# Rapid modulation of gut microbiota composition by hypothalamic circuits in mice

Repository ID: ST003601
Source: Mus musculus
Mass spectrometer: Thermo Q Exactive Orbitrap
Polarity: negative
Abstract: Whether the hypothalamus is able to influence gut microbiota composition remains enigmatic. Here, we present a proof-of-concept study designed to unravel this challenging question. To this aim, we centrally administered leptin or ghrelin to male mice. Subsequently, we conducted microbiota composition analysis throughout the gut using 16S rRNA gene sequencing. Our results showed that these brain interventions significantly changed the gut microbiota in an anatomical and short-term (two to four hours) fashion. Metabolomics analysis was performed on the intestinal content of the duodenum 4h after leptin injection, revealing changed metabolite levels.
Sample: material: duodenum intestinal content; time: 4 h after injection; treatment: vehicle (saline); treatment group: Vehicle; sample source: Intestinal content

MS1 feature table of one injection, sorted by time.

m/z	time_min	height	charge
514.359	6.02	2.1e5	-
91.028	6.02	1.4e5	-
514.200	6.02	1.3e5	-
498.250	6.02	6.3e4	-
129.076	6.02	3.6e4	-
128.825	6.07	2.5e5	-
514.595	6.07	1.8e5	1
480.276	6.07	7.1e4	-
556.332	6.13	2.7e5	-
547.294	6.13	1.9e5	-
514.211	6.13	1.7e5	-
513.966	6.13	1.4e5	-
337.039	6.13	9.1e4	-
453.285	6.13	3.9e4	-
528.263	6.18	2.8e5	-
247.094	6.24	8.2e5	-
417.120	6.24	7.2e5	-
718.361	6.24	4.5e5	-
254.015	6.24	3.6e5	-
90.981	6.24	1.7e5	-
173.058	6.24	1.5e5	-
193.018	6.24	9.2e4	-
103.005	6.24	4.8e4	-
144.993	6.24	4.1e4	-
183.004	6.24	4.0e4	-
90.986	6.24	3.3e4	-
226.997	6.29	4.8e5	1
132.869	6.29	4.5e5	-
134.866	6.29	2.7e5	-
210.984	6.29	1.9e5	-
136.864	6.29	1.2e5	-
225.008	6.29	1.2e5	-
144.925	6.29	1.2e5	-
218.966	6.29	8.0e4	-
83.026	6.29	7.2e4	-
121.006	6.29	7.0e4	-
204.034	6.29	6.2e4	-
94.005	6.29	5.8e4	-
158.083	6.29	5.7e4	-
150.036	6.29	5.2e4	-
96.010	6.29	4.8e4	-
171.079	6.29	4.4e4	-
132.993	6.35	5.5e5	-
706.314	6.35	3.8e5	1
182.981	6.35	1.8e5	-
134.001	6.35	9.0e4	-
346.061	6.35	7.5e4	-
433.236	6.35	5.6e4	-
169.052	6.35	5.4e4	-
375.276	6.35	4.3e4	-
145.052	6.35	4.2e4	-
182.923	6.35	4.1e4	-
193.036	6.35	3.4e4	-
71.795	6.35	3.2e4	-
507.273	6.40	4.6e5	-
509.288	6.40	1.5e5	-
160.045	6.40	9.4e4	-
231.932	6.40	9.2e4	-
356.256	6.40	9.0e4	-
273.020	6.40	7.4e4	-
690.319	6.40	4.2e4	-
183.057	6.40	3.8e4	-
160.063	6.40	3.3e4	-
194.104	6.40	3.0e4	-
138.021	6.40	2.3e4	-
86.000	6.46	4.7e5	-
774.547	6.46	4.5e5	1
216.099	6.46	2.2e5	-
280.622	6.46	2.0e5	-
66.010	6.46	1.6e5	-
772.531	6.46	1.3e5	-
172.099	6.46	3.7e4	-
127.016	6.46	3.2e4	-
746.514	6.51	6.2e5	1
750.547	6.51	2.3e5	1
704.299	6.51	2.2e5	-
511.303	6.51	1.1e5	-
80.965	6.51	9.1e4	-
222.081	6.51	7.5e4	-
155.000	6.51	6.8e4	-
183.005	6.51	5.7e4	-
174.013	6.51	4.4e4	-
483.273	6.57	4.8e5	-
722.515	6.57	2.2e5	1
91.014	6.57	3.8e4	-
762.512	6.62	4.6e5	1
790.542	6.62	4.6e5	1
189.005	6.62	4.0e5	-
764.527	6.62	3.7e5	1
168.982	6.62	1.7e5	-
776.560	6.62	9.7e4	-
71.014	6.62	9.5e4	-
91.014	6.62	5.9e4	-
140.987	6.62	5.2e4	-
738.509	6.68	6.6e5	-
91.009	6.68	1.6e5	-
885.552	6.68	1.6e5	-
752.561	6.68	6.1e4	-
61.988	6.73	6.2e5	-
740.524	6.73	5.6e5	-
